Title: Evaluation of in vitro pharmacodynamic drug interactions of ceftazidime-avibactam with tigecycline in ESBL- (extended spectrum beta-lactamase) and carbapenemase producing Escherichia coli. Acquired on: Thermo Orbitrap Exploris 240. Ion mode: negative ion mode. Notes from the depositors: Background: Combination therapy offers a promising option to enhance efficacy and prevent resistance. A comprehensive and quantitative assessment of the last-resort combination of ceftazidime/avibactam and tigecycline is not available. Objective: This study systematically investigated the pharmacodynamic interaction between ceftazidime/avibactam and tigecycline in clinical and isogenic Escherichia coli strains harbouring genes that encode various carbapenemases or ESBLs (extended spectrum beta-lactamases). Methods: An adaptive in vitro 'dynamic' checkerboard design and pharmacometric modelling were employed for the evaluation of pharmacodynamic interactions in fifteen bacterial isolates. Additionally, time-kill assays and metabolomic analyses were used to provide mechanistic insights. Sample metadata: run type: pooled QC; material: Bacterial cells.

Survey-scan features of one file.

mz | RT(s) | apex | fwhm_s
312.9086 | 447 | 8.3e5 | 19
128.0355 | 447 | 3.0e5 | 3
146.8670 | 447 | 2.0e5 | 12
257.9250 | 447 | 1.9e5 | 16
275.9354 | 447 | 1.5e5 | 17
250.9454 | 447 | 1.1e5 | 17
330.9193 | 448 | 1.2e6 | 18
94.9252 | 448 | 1.1e6 | 17
164.8369 | 448 | 8.5e5 | 3
258.9212 | 448 | 8.3e5 | 16
276.9318 | 448 | 5.6e5 | 16
277.9780 | 448 | 1.5e5 | 14
277.9315 | 448 | 1.0e5 | 17
206.0494 | 448 | 8.0e4 | 5
333.9160 | 448 | 7.8e4 | 18
329.9229 | 448 | 3.0e5 | 18
380.9060 | 448 | 1.2e5 | 15
259.9209 | 448 | 1.2e5 | 16
434.8931 | 448 | 9.6e4 | 14
265.0378 | 448 | 8.6e4 | 13
236.9282 | 448 | 8.5e4 | 14
216.9651 | 448 | 8.0e4 | 16
198.9546 | 449 | 1.6e6 | 16
173.8314 | 449 | 4.5e5 | 3
197.9582 | 449 | 3.8e5 | 15
236.1056 | 449 | 1.2e5 | 14
268.9016 | 449 | 1.1e5 | 14
217.0486 | 449 | 8.0e4 | 13
379.9098 | 449 | 7.9e4 | 9
61.0182 | 450 | 1.3e6 | 6
252.9418 | 450 | 5.3e5 | 18
234.9313 | 450 | 2.1e5 | 17
241.0015 | 450 | 1.4e5 | 13
251.9454 | 450 | 1.4e5 | 16
319.0080 | 450 | 1.2e5 | 13
308.9379 | 450 | 8.5e4 | 7
60.0173 | 450 | 1.7e6 | 5
173.0044 | 450 | 2.3e5 | 11
241.0307 | 450 | 2.0e5 | 9
217.0300 | 450 | 1.2e5 | 13
306.0768 | 450 | 9.8e4 | 14
433.1245 | 450 | 8.2e4 | 6
180.0669 | 451 | 1.1e6 | 7
314.9580 | 451 | 1.0e6 | 7
222.0637 | 451 | 8.6e5 | 7
276.9781 | 451 | 7.9e5 | 21
316.9550 | 451 | 7.3e5 | 7
280.0097 | 451 | 6.6e5 | 11
250.9818 | 451 | 6.6e5 | 14
173.8315 | 451 | 4.6e5 | 6
278.9752 | 451 | 3.1e5 | 20
313.9602 | 451 | 3.1e5 | 7
321.9509 | 451 | 2.5e5 | 4
244.0456 | 451 | 2.4e5 | 7
169.0604 | 451 | 1.7e5 | 8
319.9542 | 451 | 1.6e5 | 5
199.9541 | 451 | 1.6e5 | 15
96.9222 | 451 | 1.5e5 | 19
174.9644 | 451 | 1.4e5 | 17
328.1690 | 451 | 1.0e5 | 14
72.9432 | 451 | 9.7e4 | 16
197.0570 | 451 | 9.6e4 | 6
200.9514 | 451 | 9.5e4 | 16
243.0276 | 451 | 8.7e4 | 10
308.0714 | 451 | 8.1e4 | 8
133.0523 | 452 | 8.0e5 | 3
185.0837 | 452 | 5.8e5 | 7
260.0195 | 452 | 3.4e5 | 6
300.0410 | 452 | 1.7e5 | 5
231.0720 | 452 | 1.6e5 | 8
431.1275 | 452 | 1.5e5 | 6
203.1040 | 452 | 1.5e5 | 5
222.9909 | 452 | 1.4e5 | 14
323.9486 | 452 | 1.1e5 | 6
262.0166 | 452 | 1.1e5 | 8
175.0015 | 452 | 9.6e4 | 13
96.9698 | 452 | 9.3e4 | 24
302.9282 | 452 | 9.1e4 | 13
368.0384 | 452 | 8.9e4 | 8
356.9159 | 452 | 8.8e4 | 17
310.9349 | 452 | 7.8e4 | 4
89.0245 | 452 | 8.5e5 | 22
315.9566 | 452 | 2.4e5 | 8
166.9840 | 452 | 1.4e5 | 23
70.9462 | 452 | 1.2e5 | 18
318.9521 | 452 | 1.2e5 | 7
154.0607 | 452 | 1.1e5 | 8
317.9528 | 452 | 1.0e5 | 8
328.9593 | 452 | 8.8e4 | 12
112.9995 | 452 | 8.5e4 | 12
246.0427 | 452 | 8.5e4 | 7
251.9814 | 453 | 7.8e4 | 15
229.0832 | 453 | 1.2e6 | 6
199.0458 | 453 | 2.3e5 | 12
284.0040 | 453 | 1.6e5 | 9
222.9683 | 453 | 1.2e5 | 16
276.0571 | 453 | 9.5e4 | 7
280.9381 | 453 | 9.4e4 | 14
277.1195 | 453 | 7.7e4 | 6
171.8344 | 454 | 4.2e5 | 4
252.9788 | 454 | 2.5e5 | 21
185.0570 | 454 | 2.0e5 | 6
145.0509 | 454 | 1.4e5 | 10
173.0821 | 454 | 1.1e5 | 11
253.9420 | 454 | 9.0e4 | 14
159.0665 | 454 | 8.5e4 | 8
118.0229 | 454 | 7.9e4 | 7
166.8357 | 455 | 6.0e5 | 13
154.9476 | 455 | 2.3e5 | 16
170.9114 | 455 | 1.1e5 | 32
172.9581 | 455 | 7.4e5 | 15
275.9818 | 455 | 2.0e5 | 21
299.9719 | 455 | 8.7e4 | 21
332.9163 | 456 | 5.1e5 | 18
232.9249 | 456 | 5.1e5 | 18
220.9712 | 456 | 2.7e5 | 23
311.9123 | 456 | 2.4e5 | 19
336.8988 | 456 | 2.1e5 | 20
196.9945 | 456 | 1.5e5 | 14
173.9577 | 456 | 9.7e4 | 14
364.8899 | 456 | 9.3e4 | 14
128.8924 | 457 | 2.1e6 | 7
60.0174 | 457 | 1.8e6 | 3
89.0245 | 457 | 9.9e5 | 6
286.9122 | 457 | 5.8e5 | 27
209.9344 | 457 | 2.6e5 | 15
288.9092 | 457 | 2.5e5 | 27
210.9318 | 457 | 1.2e6 | 22
132.8680 | 457 | 7.0e5 | 5
224.0406 | 457 | 4.0e5 | 4
223.0441 | 457 | 1.2e5 | 3
287.9118 | 457 | 1.1e5 | 14
211.9315 | 457 | 9.7e4 | 4
212.9287 | 457 | 8.8e4 | 9
233.9244 | 457 | 8.2e4 | 17
161.8425 | 458 | 6.0e5 | 12
302.0178 | 458 | 1.1e5 | 4
159.9057 | 458 | 7.9e5 | 4
171.8344 | 458 | 5.8e5 | 4
111.0202 | 459 | 1.2e5 | 32
249.1266 | 459 | 1.1e5 | 5
156.0436 | 460 | 1.8e6 | 6
164.8363 | 460 | 1.4e6 | 18
173.8315 | 460 | 7.8e5 | 9
132.8681 | 460 | 7.3e5 | 3
158.0406 | 460 | 6.3e5 | 6
185.9281 | 460 | 2.5e5 | 3
192.9588 | 460 | 1.7e5 | 17
146.0461 | 460 | 1.6e5 | 6
217.0200 | 460 | 1.4e5 | 14
257.8194 | 460 | 1.1e6 | 8
219.8456 | 460 | 2.1e5 | 9
235.9739 | 460 | 1.8e5 | 10
221.8426 | 460 | 1.3e5 | 6
206.9747 | 460 | 1.3e5 | 7
189.8616 | 460 | 1.2e5 | 7
193.8158 | 460 | 1.2e5 | 13
261.8927 | 460 | 1.1e5 | 5
181.9530 | 460 | 9.5e4 | 9
255.8223 | 461 | 1.1e6 | 8
141.0172 | 461 | 1.0e6 | 11
180.0879 | 461 | 2.0e5 | 5
256.8222 | 461 | 7.6e4 | 9
159.9057 | 462 | 1.3e6 | 2
217.0033 | 462 | 6.4e5 | 12
166.8368 | 462 | 5.8e5 | 11
186.9249 | 462 | 3.7e5 | 7
158.8470 | 462 | 3.5e5 | 14
259.8164 | 462 | 3.4e5 | 8
265.0751 | 462 | 2.2e5 | 12
203.0233 | 462 | 1.8e5 | 11
240.9698 | 462 | 1.0e5 | 11
123.9023 | 462 | 1.0e5 | 12
157.0469 | 462 | 8.1e4 | 6
127.0015 | 462 | 8.0e4 | 7
61.0182 | 462 | 1.8e6 | 6
156.9911 | 462 | 2.8e5 | 10
194.9061 | 462 | 2.4e5 | 11
172.8426 | 462 | 1.2e5 | 12
170.8383 | 462 | 1.1e5 | 9
234.9760 | 462 | 1.0e5 | 11
128.8924 | 463 | 2.1e6 | 4
166.8353 | 463 | 8.8e5 | 13
179.9558 | 463 | 2.0e5 | 10
173.0044 | 463 | 1.4e5 | 7
92.9281 | 463 | 8.5e5 | 4
170.8378 | 463 | 1.8e5 | 19
174.8397 | 464 | 1.3e5 | 14
61.0182 | 465 | 1.7e6 | 3
133.0523 | 465 | 1.6e5 | 5
300.9682 | 465 | 1.6e5 | 7
60.0174 | 466 | 2.1e6 | 3
276.9781 | 466 | 3.5e5 | 7
154.9340 | 466 | 2.2e5 | 32
313.9086 | 466 | 1.3e5 | 6
314.9056 | 467 | 2.6e5 | 7
336.8987 | 467 | 1.5e5 | 6
311.9123 | 467 | 1.3e5 | 7
275.9355 | 467 | 9.6e4 | 16
131.0351 | 469 | 2.8e5 | 3
128.0355 | 470 | 2.1e6 | 13
75.0089 | 470 | 4.3e5 | 21
99.0089 | 470 | 1.2e5 | 11
140.9761 | 470 | 8.1e4 | 10
142.9731 | 470 | 7.8e4 | 14
173.0821 | 471 | 3.1e5 | 10
70.9462 | 471 | 1.5e5 | 9
112.9994 | 471 | 8.7e4 | 13
73.0296 | 472 | 7.2e5 | 6
133.0523 | 472 | 4.0e5 | 9
187.0978 | 472 | 3.6e5 | 11
131.0352 | 472 | 3.5e5 | 8
145.0508 | 472 | 3.4e5 | 9
197.9582 | 472 | 2.0e5 | 14
159.0665 | 472 | 1.9e5 | 10
201.1134 | 472 | 1.2e5 | 9
151.0264 | 472 | 1.0e5 | 12
121.0329 | 472 | 1.0e5 | 9
215.1291 | 472 | 9.9e4 | 11
60.0174 | 473 | 9.3e5 | 2
116.0355 | 473 | 3.3e5 | 13
105.0195 | 473 | 1.3e5 | 11
198.9545 | 473 | 6.9e5 | 16
75.0088 | 473 | 5.4e5 | 14
112.9858 | 473 | 4.2e5 | 15
88.0041 | 473 | 2.1e5 | 14
72.9432 | 473 | 1.1e5 | 8
142.0512 | 473 | 1.1e5 | 16
276.9318 | 474 | 3.5e5 | 14
162.9826 | 474 | 8.7e4 | 14
199.9541 | 474 | 7.8e4 | 16
73.0296 | 475 | 6.6e5 | 8
258.9212 | 475 | 3.7e5 | 16
60.0174 | 475 | 1.3e6 | 3
164.8398 | 475 | 1.1e6 | 3
171.8344 | 475 | 1.8e5 | 3
102.0198 | 475 | 1.1e5 | 12
135.0314 | 475 | 8.3e4 | 14
330.9192 | 476 | 7.4e5 | 7
252.9418 | 476 | 2.6e5 | 18
329.9230 | 476 | 1.9e5 | 7
98.0249 | 476 | 1.3e5 | 26
254.9388 | 476 | 1.2e5 | 15
135.0760 | 476 | 1.0e5 | 37
312.9086 | 477 | 5.1e5 | 7
172.8322 | 477 | 3.9e5 | 8
257.9250 | 477 | 1.0e5 | 15
147.0680 | 477 | 1.0e5 | 16
259.9209 | 477 | 8.8e4 | 8
234.9313 | 477 | 8.7e4 | 15
130.9575 | 477 | 8.1e4 | 9
89.0245 | 477 | 1.3e6 | 26
132.8865 | 477 | 8.3e5 | 8
276.9781 | 477 | 3.2e5 | 6
173.8314 | 477 | 3.0e5 | 4
286.9122 | 477 | 2.8e5 | 6
250.9818 | 477 | 2.0e5 | 6
300.9683 | 477 | 1.8e5 | 4
297.2437 | 477 | 1.4e5 | 67
336.8987 | 477 | 1.3e5 | 7
288.9092 | 477 | 1.3e5 | 5
252.9788 | 477 | 9.0e4 | 5
208.9348 | 478 | 1.4e6 | 5
92.9281 | 478 | 1.1e6 | 15
210.9318 | 478 | 5.8e5 | 5
269.2124 | 478 | 2.3e5 | 103
87.0089 | 478 | 2.0e5 | 67
187.0726 | 478 | 1.5e5 | 4
278.9751 | 478 | 1.3e5 | 6
209.9344 | 478 | 1.2e5 | 5
146.0461 | 478 | 8.9e4 | 6
275.9818 | 478 | 8.2e4 | 5
164.8398 | 478 | 1.9e6 | 4
167.8346 | 478 | 8.0e5 | 6
166.8368 | 478 | 5.3e5 | 5
194.9061 | 478 | 2.9e5 | 4
159.8454 | 478 | 2.8e5 | 7
178.8234 | 478 | 9.5e4 | 4
181.9529 | 478 | 8.9e4 | 4
169.8317 | 478 | 8.3e4 | 6
162.8426 | 479 | 2.2e6 | 5
174.8292 | 479 | 2.0e6 | 4
159.9057 | 479 | 1.3e6 | 4
134.8948 | 479 | 1.1e6 | 7
174.8274 | 479 | 9.1e5 | 4
166.8352 | 479 | 6.5e5 | 6
186.9249 | 479 | 5.9e5 | 3
136.8919 | 479 | 4.1e5 | 7
179.9558 | 479 | 2.2e5 | 4
135.8950 | 479 | 1.6e5 | 6
129.0559 | 479 | 1.5e5 | 51
169.8341 | 479 | 1.5e5 | 4
130.0875 | 479 | 1.0e5 | 52
178.9784 | 479 | 9.6e4 | 12
183.9272 | 479 | 8.4e4 | 3
213.8800 | 479 | 8.4e4 | 4
90.0189 | 479 | 8.2e4 | 18
132.8680 | 480 | 1.0e6 | 6
259.8163 | 480 | 8.3e5 | 3
108.9021 | 480 | 7.9e5 | 5
134.8651 | 480 | 5.6e5 | 6
110.8992 | 480 | 5.0e5 | 5
153.8688 | 480 | 4.2e5 | 4
201.8023 | 480 | 3.4e5 | 4
219.8455 | 480 | 3.0e5 | 3
174.8397 | 480 | 3.0e5 | 3
155.0020 | 480 | 2.9e5 | 6
176.9813 | 480 | 2.4e5 | 11
136.8634 | 480 | 2.3e5 | 7
221.8426 | 480 | 2.3e5 | 3
189.8616 | 480 | 2.2e5 | 3
206.9747 | 480 | 1.9e5 | 3
258.8191 | 480 | 1.9e5 | 2
167.8369 | 480 | 1.9e5 | 4
193.8158 | 480 | 1.8e5 | 3
256.8222 | 480 | 1.5e5 | 3
105.9896 | 480 | 1.4e5 | 4
316.7230 | 480 | 1.3e5 | 2
119.9472 | 480 | 1.3e5 | 4
318.7201 | 480 | 1.0e5 | 2
210.9465 | 480 | 9.5e4 | 2
85.9997 | 480 | 7.8e4 | 4
61.0182 | 480 | 1.7e6 | 4
263.8895 | 480 | 2.6e5 | 2
299.8663 | 480 | 2.3e5 | 2
101.0245 | 480 | 1.6e5 | 43
253.8269 | 480 | 1.6e5 | 3
146.9662 | 480 | 1.6e5 | 3
123.9022 | 480 | 1.5e5 | 6
332.6973 | 480 | 1.5e5 | 3
261.8133 | 480 | 1.2e5 | 2
187.8612 | 480 | 1.2e5 | 2
118.9697 | 480 | 1.1e5 | 6
258.7643 | 480 | 9.8e4 | 3
191.8588 | 480 | 9.6e4 | 2
334.6946 | 480 | 9.1e4 | 3
116.9726 | 481 | 2.6e5 | 8
65.0146 | 481 | 1.3e5 | 5
135.9211 | 481 | 8.5e4 | 3
83.0252 | 482 | 8.3e5 | 18
102.0562 | 482 | 1.5e5 | 8
94.9655 | 482 | 8.4e4 | 2
221.1548 | 482 | 8.2e4 | 6
156.9632 | 482 | 7.9e4 | 3
235.9739 | 482 | 2.6e5 | 48
352.2136 | 482 | 1.6e5 | 3
402.8337 | 482 | 1.2e5 | 5
306.8535 | 482 | 8.5e4 | 8
304.8563 | 483 | 9.9e4 | 6
500.8103 | 483 | 8.3e4 | 7
404.8310 | 483 | 1.2e5 | 5
314.8850 | 483 | 1.1e5 | 6
502.8077 | 483 | 8.2e4 | 4
299.0026 | 484 | 2.4e5 | 14
118.9309 | 484 | 1.5e5 | 9
412.9577 | 484 | 1.4e5 | 11
528.8502 | 484 | 8.2e4 | 7
328.9008 | 485 | 9.7e5 | 7
426.8780 | 485 | 9.6e5 | 6
524.8547 | 485 | 5.1e5 | 7
230.9235 | 485 | 2.1e5 | 6
396.9802 | 485 | 2.1e5 | 11
720.8082 | 485 | 1.7e5 | 6
818.7851 | 485 | 1.2e5 | 4
453.8970 | 485 | 8.2e4 | 8
434.9485 | 485 | 5.9e5 | 9
622.8312 | 485 | 3.6e5 | 6
532.9252 | 485 | 3.2e5 | 8
159.9655 | 485 | 1.9e5 | 17
494.9569 | 485 | 1.8e5 | 8
430.8732 | 485 | 1.0e5 | 6
408.9118 | 485 | 9.5e4 | 9
608.8159 | 485 | 8.4e4 | 6
646.8758 | 486 | 1.6e6 | 5
436.9068 | 486 | 1.2e6 | 7
534.8835 | 486 | 6.3e5 | 6
744.8527 | 486 | 5.8e5 | 5
240.9525 | 486 | 3.4e5 | 7
454.9181 | 486 | 2.3e5 | 6
356.9417 | 486 | 1.9e5 | 6
552.8949 | 486 | 1.7e5 | 5
412.8623 | 486 | 1.2e5 | 8
128.9597 | 486 | 1.1e5 | 9
551.8740 | 486 | 8.8e4 | 4
332.8963 | 486 | 8.4e4 | 6
820.7832 | 486 | 8.4e4 | 6
338.9297 | 487 | 1.3e6 | 7
632.8601 | 487 | 3.5e5 | 6
630.9019 | 487 | 1.9e5 | 8
842.8291 | 487 | 1.7e5 | 4
730.8371 | 487 | 1.3e5 | 6
650.8715 | 487 | 1.3e5 | 4
510.9343 | 487 | 1.3e5 | 8
732.8351 | 487 | 9.9e4 | 5
728.8791 | 487 | 8.7e4 | 6
227.2019 | 487 | 8.3e4 | 51
336.9714 | 487 | 5.6e5 | 11
156.9637 | 487 | 3.5e5 | 7
314.9803 | 487 | 1.2e5 | 18
510.8390 | 487 | 9.3e4 | 8
